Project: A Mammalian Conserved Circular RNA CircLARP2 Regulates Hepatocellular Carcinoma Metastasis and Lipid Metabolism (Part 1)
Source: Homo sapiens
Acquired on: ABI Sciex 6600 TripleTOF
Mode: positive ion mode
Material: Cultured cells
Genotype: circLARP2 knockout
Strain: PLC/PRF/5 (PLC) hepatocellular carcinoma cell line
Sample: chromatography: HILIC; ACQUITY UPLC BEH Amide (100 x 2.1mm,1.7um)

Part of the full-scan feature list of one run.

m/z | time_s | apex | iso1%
502.291 | 186 | 1.5e4 | -
504.343 | 186 | 1.3e4 | 31
271.090 | 186 | 6.0e3 | -
520.729 | 186 | 5.6e3 | -
361.272 | 186 | 5.2e3 | -
626.326 | 186 | 4.5e3 | -
600.326 | 186 | 4.3e3 | 23
339.343 | 186 | 3.8e3 | -
156.076 | 186 | 3.7e3 | -
229.027 | 186 | 3.2e3 | -
202.085 | 186 | 3.2e3 | -
452.312 | 186 | 2.5e3 | -
529.308 | 186 | 2.5e3 | 54
298.095 | 187 | 3.6e3 | -
629.539 | 187 | 2.7e3 | -
330.132 | 187 | 2.6e3 | -
339.286 | 188 | 9.1e3 | 36
320.104 | 188 | 7.3e3 | -
518.317 | 188 | 6.9e3 | -
84.055 | 188 | 4.4e3 | -
494.799 | 188 | 4.3e3 | -
82.913 | 188 | 2.7e3 | -
574.310 | 188 | 2.3e3 | -
478.324 | 189 | 1.0e4 | 34
174.057 | 189 | 6.7e3 | -
492.302 | 189 | 6.4e3 | 28
600.311 | 189 | 5.1e3 | 44
570.335 | 189 | 5.0e3 | -
252.105 | 189 | 3.4e3 | -
180.087 | 189 | 2.9e3 | -
308.171 | 189 | 2.4e3 | -
127.096 | 190 | 6.7e3 | -
263.122 | 190 | 3.7e3 | -
476.311 | 190 | 3.6e3 | 27
192.050 | 190 | 2.9e3 | -
235.116 | 190 | 1.5e4 | 12
483.327 | 190 | 7.5e3 | -
245.094 | 190 | 4.3e3 | 18
220.091 | 190 | 4.0e3 | -
247.111 | 190 | 3.9e3 | -
155.069 | 190 | 3.8e3 | -
497.063 | 190 | 3.7e3 | -
176.073 | 190 | 2.7e3 | -
598.295 | 190 | 2.5e3 | -
104.106 | 190 | 2.5e3 | -
717.059 | 190 | 2.5e3 | -
173.080 | 191 | 1.7e4 | -
302.232 | 191 | 2.3e3 | -
483.360 | 192 | 1.4e4 | 18
452.273 | 192 | 3.3e3 | -
112.050 | 192 | 3.1e3 | -
504.303 | 192 | 2.7e3 | -
502.286 | 192 | 1.7e4 | 25
411.355 | 193 | 4.4e3 | 27
388.224 | 194 | 1.7e4 | 22
216.096 | 194 | 1.0e4 | -
298.112 | 194 | 8.0e3 | 19
150.057 | 194 | 4.8e3 | -
323.109 | 194 | 3.4e3 | -
466.291 | 194 | 2.3e3 | -
152.056 | 195 | 1.1e4 | -
493.373 | 195 | 4.5e3 | 28
478.289 | 195 | 2.9e3 | 32
247.143 | 195 | 2.8e3 | 21
192.101 | 196 | 1.7e4 | 13
491.358 | 196 | 4.4e3 | 29
454.290 | 197 | 1.7e4 | 23
649.515 | 197 | 1.3e4 | 45
120.080 | 197 | 1.0e4 | 8
158.153 | 197 | 8.0e3 | -
452.277 | 197 | 6.0e3 | 29
836.539 | 197 | 5.0e3 | 53
222.113 | 197 | 3.8e3 | 15
158.119 | 197 | 3.8e3 | -
284.096 | 197 | 3.7e3 | 19
611.536 | 197 | 2.9e3 | -
653.545 | 197 | 2.0e4 | 44
655.562 | 197 | 7.2e3 | 48
288.216 | 197 | 6.5e3 | -
639.529 | 197 | 5.6e3 | 40
361.272 | 197 | 5.1e3 | 29
657.574 | 197 | 2.5e3 | 44
623.502 | 198 | 1.8e4 | 48
613.515 | 198 | 1.5e4 | 33
909.541 | 198 | 1.0e4 | 38
339.288 | 198 | 1.0e4 | 21
341.301 | 198 | 9.9e3 | 27
907.524 | 198 | 7.3e3 | 70
925.515 | 198 | 7.0e3 | 44
641.545 | 198 | 7.0e3 | 39
320.105 | 198 | 6.1e3 | -
887.558 | 198 | 4.6e3 | 51
923.500 | 198 | 4.5e3 | -
904.587 | 198 | 4.3e3 | 41
440.202 | 198 | 4.1e3 | 15
643.560 | 198 | 3.8e3 | 55
902.569 | 198 | 3.2e3 | 61
947.494 | 198 | 2.6e3 | 50
931.523 | 198 | 2.5e3 | -
615.531 | 199 | 1.2e4 | 49
